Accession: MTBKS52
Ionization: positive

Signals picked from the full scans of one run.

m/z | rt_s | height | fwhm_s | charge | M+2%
933.499 | 1032 | 2.2e1 | 3 | - | -
500.499 | 1032 | 2.1e1 | 6 | - | -
564.544 | 1033 | 7.8e1 | 6 | - | -
550.526 | 1033 | 7.2e1 | 9 | - | -
568.573 | 1033 | 6.9e1 | 13 | 1 | -
562.523 | 1033 | 6.8e1 | 23 | - | -
617.560 | 1033 | 5.8e1 | 12 | - | -
628.563 | 1033 | 5.3e1 | 6 | - | -
526.520 | 1033 | 5.0e1 | 5 | - | -
419.318 | 1033 | 4.6e1 | 6 | - | -
601.535 | 1033 | 4.5e1 | 12 | - | -
522.497 | 1033 | 4.5e1 | 5 | - | -
508.470 | 1033 | 3.8e1 | 4 | - | -
655.599 | 1033 | 3.3e1 | 4 | - | -
679.684 | 1033 | 3.0e1 | 5 | - | -
507.442 | 1033 | 2.8e1 | 3 | - | -
497.472 | 1033 | 2.2e1 | 3 | - | -
662.643 | 1033 | 7.5e1 | 9 | - | -
690.665 | 1033 | 5.5e1 | 3 | 1 | -
549.503 | 1033 | 4.8e1 | 3 | - | -
443.337 | 1033 | 4.1e1 | 7 | - | -
399.313 | 1033 | 3.6e1 | 6 | - | -
734.692 | 1033 | 3.5e1 | 4 | - | -
520.483 | 1033 | 3.2e1 | 6 | - | -
468.386 | 1033 | 3.0e1 | 6 | - | -
509.476 | 1033 | 2.5e1 | 3 | - | -
518.457 | 1033 | 2.2e1 | 5 | - | -
713.632 | 1033 | 1.9e1 | 4 | - | -
666.648 | 1034 | 7.0e1 | 4 | - | -
959.555 | 1034 | 5.1e1 | 5 | 1 | -
693.657 | 1034 | 3.4e1 | 4 | - | -
714.682 | 1034 | 2.7e1 | 4 | - | -
408.357 | 1034 | 2.1e1 | 3 | - | -
582.575 | 1034 | 7.5e1 | 3 | 1 | -
647.616 | 1034 | 6.3e1 | 12 | - | -
678.672 | 1034 | 6.2e1 | 4 | - | -
603.555 | 1034 | 6.2e1 | 3 | - | -
686.645 | 1034 | 4.7e1 | 6 | - | -
673.623 | 1034 | 4.7e1 | 10 | - | -
519.453 | 1034 | 2.9e1 | 11 | - | -
614.540 | 1035 | 7.5e1 | 6 | - | -
524.500 | 1035 | 5.0e1 | 7 | - | -
534.485 | 1035 | 4.2e1 | 4 | - | -
679.667 | 1035 | 4.0e1 | 3 | - | -
697.645 | 1035 | 3.5e1 | 5 | - | -
595.576 | 1035 | 7.2e1 | 6 | - | -
554.559 | 1035 | 5.9e1 | 6 | - | -
561.503 | 1035 | 4.3e1 | 8 | - | -
714.668 | 1035 | 4.2e1 | 4 | - | -
685.625 | 1035 | 3.5e1 | 12 | - | -
421.333 | 1035 | 2.9e1 | 8 | - | -
505.439 | 1035 | 2.4e1 | 6 | - | -
410.349 | 1035 | 2.2e1 | 4 | - | -
796.705 | 1035 | 1.7e1 | 3 | - | -
548.508 | 1036 | 5.7e1 | 8 | - | -
575.522 | 1036 | 4.8e1 | 5 | - | -
357.261 | 1036 | 4.3e1 | 9 | - | -
539.521 | 1036 | 4.0e1 | 5 | - | -
687.651 | 1036 | 3.5e1 | 7 | - | -
429.315 | 1036 | 3.1e1 | 7 | - | -
933.511 | 1036 | 1.5e1 | 4 | - | -
602.551 | 1036 | 7.0e1 | 9 | - | -
568.562 | 1036 | 6.4e1 | 6 | - | -
674.637 | 1036 | 6.0e1 | 6 | - | -
419.313 | 1036 | 5.2e1 | 13 | - | -
677.673 | 1036 | 4.0e1 | 6 | - | -
102.088 | 1036 | 2.7e1 | 5 | - | -
494.455 | 1036 | 2.6e1 | 13 | - | -
541.559 | 1036 | 2.2e1 | 3 | - | -
513.498 | 1036 | 1.5e1 | 5 | - | -
687.432 | 1037 | 5.2e1 | 4 | - | -
533.469 | 1037 | 3.6e1 | 8 | - | -
158.965 | 1037 | 2.2e1 | 7 | - | -
960.580 | 1037 | 2.1e1 | 3 | - | -
273.162 | 1037 | 2.0e1 | 2 | - | -
617.567 | 1037 | 5.5e1 | 7 | - | -
548.515 | 1037 | 5.4e1 | 5 | - | -
659.612 | 1037 | 5.3e1 | 3 | - | -
577.533 | 1037 | 5.0e1 | 7 | - | -
573.500 | 1037 | 3.2e1 | 6 | - | -
748.731 | 1037 | 3.0e1 | 5 | - | -
482.405 | 1037 | 2.8e1 | 3 | - | -
570.590 | 1037 | 2.4e1 | 6 | - | -
491.433 | 1037 | 1.5e1 | 6 | - | -
624.633 | 1038 | 7.2e1 | 5 | - | -
688.661 | 1038 | 7.0e1 | 8 | - | -
536.518 | 1038 | 4.6e1 | 5 | - | -
547.487 | 1038 | 3.9e1 | 7 | - | -
522.489 | 1038 | 3.9e1 | 9 | - | -
722.523 | 1038 | 3.8e1 | 3 | - | -
498.495 | 1038 | 2.5e1 | 6 | - | -
731.489 | 1038 | 2.5e1 | 5 | - | -
484.495 | 1038 | 1.6e1 | 4 | - | -
566.550 | 1038 | 7.5e1 | 6 | - | -
552.537 | 1038 | 6.7e1 | 5 | - | -
619.579 | 1038 | 6.4e1 | 14 | - | -
613.533 | 1038 | 4.2e1 | 4 | - | -
559.474 | 1038 | 3.8e1 | 4 | - | -
701.649 | 1038 | 3.4e1 | 5 | - | -
845.621 | 1038 | 3.3e1 | 7 | - | -
545.471 | 1038 | 3.1e1 | 8 | - | -
473.346 | 1038 | 2.6e1 | 3 | - | -
105.956 | 1038 | 1.6e1 | 5 | - | -
576.541 | 1039 | 7.7e1 | 9 | - | -
692.685 | 1039 | 5.5e1 | 6 | - | -
698.641 | 1039 | 4.4e1 | 7 | - | -
537.512 | 1039 | 4.3e1 | 16 | - | -
661.638 | 1039 | 4.3e1 | 5 | - | -
643.591 | 1039 | 4.0e1 | 4 | - | -
399.301 | 1039 | 3.4e1 | 5 | - | -
391.285 | 1039 | 2.1e1 | 11 | - | -
520.486 | 1039 | 3.0e1 | 4 | - | -
505.448 | 1039 | 2.4e1 | 5 | - | -
701.409 | 1040 | 5.5e1 | 4 | - | -
663.645 | 1040 | 4.6e1 | 6 | - | -
532.351 | 1040 | 2.2e1 | 3 | - | -
542.562 | 1040 | 2.0e1 | 4 | - | -
707.484 | 1040 | 2.0e1 | 5 | - | -
597.609 | 1040 | 3.4e1 | 11 | - | -
527.412 | 1040 | 2.4e1 | 6 | - | -
452.386 | 1040 | 1.8e1 | 4 | - | -
250.183 | 1040 | 1.4e1 | 4 | - | -
582.581 | 1041 | 7.6e1 | 12 | - | -
580.561 | 1041 | 7.1e1 | 3 | - | -
574.518 | 1041 | 6.8e1 | 19 | - | -
656.588 | 1041 | 5.3e1 | 8 | - | -
182.190 | 1041 | 5.0e1 | 6 | - | -
706.508 | 1041 | 3.2e1 | 9 | - | -
507.453 | 1041 | 2.7e1 | 7 | - | -
713.651 | 1041 | 2.7e1 | 4 | - | -
484.375 | 1041 | 2.0e1 | 4 | - | -
504.442 | 1041 | 1.6e1 | 4 | - | -
607.578 | 1041 | 6.8e1 | 7 | - | -
496.482 | 1041 | 2.4e1 | 3 | - | -
226.953 | 1041 | 1.4e1 | 3 | - | -
674.647 | 1042 | 6.1e1 | 3 | - | -
538.527 | 1042 | 5.6e1 | 5 | - | -
665.649 | 1042 | 5.5e1 | 7 | - | -
670.601 | 1042 | 4.4e1 | 5 | - | -
571.475 | 1042 | 3.6e1 | 6 | - | -
598.622 | 1042 | 2.6e1 | 5 | - | -
498.503 | 1042 | 1.9e1 | 3 | - | -
789.609 | 1042 | 1.8e1 | 5 | - | -
394.356 | 1042 | 1.7e1 | 5 | - | -
633.603 | 1042 | 6.9e1 | 5 | - | -
609.601 | 1042 | 6.9e1 | 9 | - | -
637.617 | 1042 | 6.2e1 | 10 | - | -
581.567 | 1042 | 5.6e1 | 4 | - | -
680.663 | 1042 | 5.0e1 | 5 | - | -
643.576 | 1042 | 4.3e1 | 9 | - | -
686.652 | 1042 | 4.1e1 | 5 | - | -
687.641 | 1042 | 3.5e1 | 5 | - | -
611.620 | 1042 | 3.5e1 | 4 | - | -
506.449 | 1042 | 3.0e1 | 4 | - | -
438.380 | 1042 | 2.8e1 | 8 | - | -
590.547 | 1043 | 7.2e1 | 8 | - | -
684.636 | 1043 | 4.5e1 | 4 | - | -
546.489 | 1043 | 3.9e1 | 10 | - | -
535.487 | 1043 | 3.7e1 | 9 | - | -
521.475 | 1043 | 3.1e1 | 10 | - | -
559.484 | 1043 | 3.1e1 | 8 | - | -
742.700 | 1043 | 2.9e1 | 4 | - | -
721.525 | 1043 | 2.0e1 | 4 | - | -
661.628 | 1043 | 6.4e1 | 5 | - | -
673.615 | 1043 | 5.4e1 | 10 | - | -
693.679 | 1043 | 4.1e1 | 5 | - | -
627.548 | 1043 | 3.9e1 | 5 | - | -
679.678 | 1043 | 3.9e1 | 5 | - | -
523.487 | 1043 | 3.5e1 | 5 | - | -
746.737 | 1043 | 2.6e1 | 3 | - | -
313.239 | 1043 | 2.4e1 | 4 | - | -
493.439 | 1043 | 2.0e1 | 3 | - | -
652.644 | 1044 | 7.0e1 | 8 | - | -
339.348 | 1044 | 5.6e1 | 13 | - | -
698.627 | 1044 | 4.8e1 | 5 | - | -
146.980 | 1044 | 4.4e1 | 7 | - | -
569.579 | 1044 | 3.2e1 | 6 | - | -
265.965 | 1044 | 2.8e1 | 4 | - | -
611.513 | 1044 | 2.8e1 | 6 | - | -
865.611 | 1044 | 1.9e1 | 3 | - | -
629.559 | 1044 | 4.7e1 | 6 | - | -
445.312 | 1044 | 3.8e1 | 7 | - | -
705.670 | 1044 | 3.6e1 | 4 | - | -
536.511 | 1045 | 6.3e1 | 7 | - | -
702.666 | 1045 | 5.8e1 | 8 | - | -
587.517 | 1045 | 5.0e1 | 16 | - | -
671.608 | 1045 | 4.5e1 | 21 | - | -
357.264 | 1045 | 3.9e1 | 15 | - | -
860.652 | 1045 | 3.1e1 | 5 | - | -
217.104 | 1045 | 3.0e1 | 4 | - | -
660.628 | 1045 | 7.2e1 | 14 | - | -
644.583 | 1045 | 6.8e1 | 7 | - | -
706.672 | 1045 | 5.7e1 | 8 | - | -
613.529 | 1045 | 5.0e1 | 4 | - | -
553.542 | 1045 | 4.4e1 | 14 | - | -
590.556 | 1046 | 7.6e1 | 10 | - | -
603.548 | 1046 | 6.9e1 | 21 | - | -
560.496 | 1046 | 5.6e1 | 4 | - | -
628.563 | 1046 | 5.4e1 | 8 | - | -
661.615 | 1046 | 5.3e1 | 7 | - | -
